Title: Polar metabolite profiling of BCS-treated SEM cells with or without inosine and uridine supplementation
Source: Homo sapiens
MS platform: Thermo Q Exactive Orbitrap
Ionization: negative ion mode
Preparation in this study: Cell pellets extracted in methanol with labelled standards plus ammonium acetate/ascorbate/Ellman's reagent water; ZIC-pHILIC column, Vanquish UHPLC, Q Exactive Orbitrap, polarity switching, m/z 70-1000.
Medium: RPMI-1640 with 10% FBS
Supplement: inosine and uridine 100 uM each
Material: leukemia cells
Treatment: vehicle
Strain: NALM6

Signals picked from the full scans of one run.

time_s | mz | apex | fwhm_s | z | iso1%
407 | 197.978 | 1.3e5 | 8 | - | -
407 | 275.972 | 8.6e4 | 9 | - | -
408 | 162.042 | 4.8e5 | 46 | - | -
408 | 465.105 | 3.5e5 | 8 | - | -
408 | 331.067 | 2.9e5 | 24 | - | -
408 | 397.080 | 1.8e5 | 7 | - | -
408 | 394.080 | 1.3e5 | 8 | - | -
408 | 365.072 | 1.1e5 | 9 | - | -
409 | 413.075 | 6.9e5 | 9 | - | -
409 | 394.068 | 6.3e5 | 8 | - | -
409 | 377.072 | 2.7e5 | 19 | - | -
409 | 410.075 | 2.5e5 | 8 | - | -
409 | 393.049 | 2.3e5 | 23 | - | -
409 | 267.072 | 1.8e5 | 13 | - | -
409 | 393.067 | 1.4e5 | 15 | - | -
409 | 398.099 | 1.3e5 | 7 | - | -
409 | 387.078 | 1.3e5 | 7 | - | -
409 | 202.045 | 1.1e5 | 7 | - | -
411 | 433.079 | 6.5e5 | 9 | - | -
411 | 378.048 | 5.4e5 | 22 | - | -
411 | 399.095 | 3.9e5 | 8 | - | -
411 | 509.095 | 2.7e5 | 7 | - | -
411 | 178.993 | 2.1e5 | 32 | - | -
411 | 82.030 | 1.7e5 | 17 | - | -
411 | 129.032 | 1.4e5 | 6 | - | -
411 | 407.083 | 1.1e5 | 14 | - | -
411 | 216.052 | 1.0e5 | 8 | - | -
412 | 365.053 | 1.5e6 | 9 | 1 | 13
412 | 167.022 | 9.2e5 | 14 | - | -
412 | 449.074 | 6.9e5 | 31 | - | -
412 | 377.053 | 4.1e5 | 40 | - | -
412 | 157.124 | 3.2e5 | 40 | - | -
412 | 248.046 | 3.0e5 | 15 | - | -
412 | 263.041 | 2.5e5 | 20 | - | -
412 | 276.041 | 2.5e5 | 7 | - | -
412 | 368.088 | 2.1e5 | 8 | - | -
412 | 354.057 | 1.8e5 | 14 | - | -
412 | 435.095 | 1.5e5 | 6 | - | -
412 | 333.063 | 1.1e5 | 8 | - | -
413 | 277.037 | 9.4e5 | 12 | - | -
413 | 369.084 | 7.9e5 | 8 | - | -
413 | 641.017 | 3.8e5 | 10 | - | -
413 | 323.078 | 3.5e5 | 13 | - | -
413 | 364.056 | 3.3e5 | 13 | - | -
413 | 351.074 | 3.2e5 | 15 | - | -
413 | 362.054 | 3.1e5 | 9 | - | -
413 | 293.069 | 2.6e5 | 9 | - | -
413 | 432.082 | 1.9e5 | 7 | - | -
413 | 475.053 | 1.6e5 | 6 | - | -
413 | 210.034 | 1.5e5 | 14 | - | -
413 | 152.037 | 1.4e5 | 14 | - | -
414 | 366.073 | 1.3e6 | 10 | - | -
414 | 338.078 | 1.3e6 | 10 | - | -
414 | 249.042 | 1.1e6 | 23 | - | -
414 | 477.069 | 6.1e5 | 43 | - | -
414 | 201.052 | 5.4e5 | 16 | - | -
414 | 101.004 | 2.2e5 | 27 | - | -
414 | 321.064 | 2.0e5 | 10 | - | -
415 | 311.169 | 8.8e5 | 73 | 1 | 27
415 | 233.047 | 6.7e5 | 13 | - | -
415 | 664.119 | 4.2e5 | 18 | - | -
415 | 81.046 | 1.4e5 | 12 | - | -
416 | 95.980 | 1.5e5 | 12 | - | -
417 | 163.017 | 1.1e6 | 21 | - | -
417 | 283.264 | 5.7e5 | 77 | - | -
417 | 353.008 | 3.7e5 | 15 | - | -
417 | 135.014 | 2.1e5 | 16 | - | -
417 | 352.069 | 2.1e5 | 12 | - | -
417 | 361.077 | 1.9e5 | 27 | - | -
417 | 357.068 | 1.4e5 | 8 | - | -
419 | 307.029 | 7.1e5 | 22 | - | -
419 | 101.005 | 6.1e5 | 21 | - | -
419 | 135.039 | 5.3e5 | 22 | - | -
419 | 246.047 | 3.5e5 | 10 | - | -
419 | 85.010 | 2.9e5 | 22 | - | -
419 | 85.009 | 2.0e5 | 20 | - | -
419 | 450.078 | 1.7e5 | 14 | - | -
420 | 316.991 | 1.3e6 | 14 | - | -
420 | 313.023 | 8.7e5 | 13 | - | -
420 | 157.013 | 4.5e5 | 17 | - | -
420 | 342.021 | 3.0e5 | 18 | - | -
420 | 170.011 | 2.2e5 | 45 | - | -
420 | 363.093 | 2.1e5 | 21 | - | -
420 | 211.002 | 2.0e5 | 9 | - | -
420 | 315.033 | 1.9e5 | 12 | - | -
420 | 351.055 | 1.9e5 | 14 | - | -
421 | 299.062 | 1.5e6 | 12 | - | -
421 | 396.970 | 1.0e6 | 10 | - | -
421 | 307.033 | 6.0e5 | 16 | - | -
421 | 279.069 | 3.7e5 | 23 | - | -
421 | 377.034 | 3.5e5 | 24 | - | -
421 | 357.056 | 2.3e5 | 16 | - | -
421 | 184.962 | 2.3e5 | 13 | - | -
421 | 263.065 | 2.1e5 | 24 | - | -
421 | 441.088 | 1.9e5 | 12 | - | -
421 | 307.192 | 1.8e5 | 21 | - | -
421 | 115.041 | 1.1e5 | 21 | - | -
422 | 487.039 | 1.5e6 | 10 | - | -
422 | 394.009 | 3.9e5 | 17 | - | -
422 | 141.021 | 3.8e5 | 9 | - | -
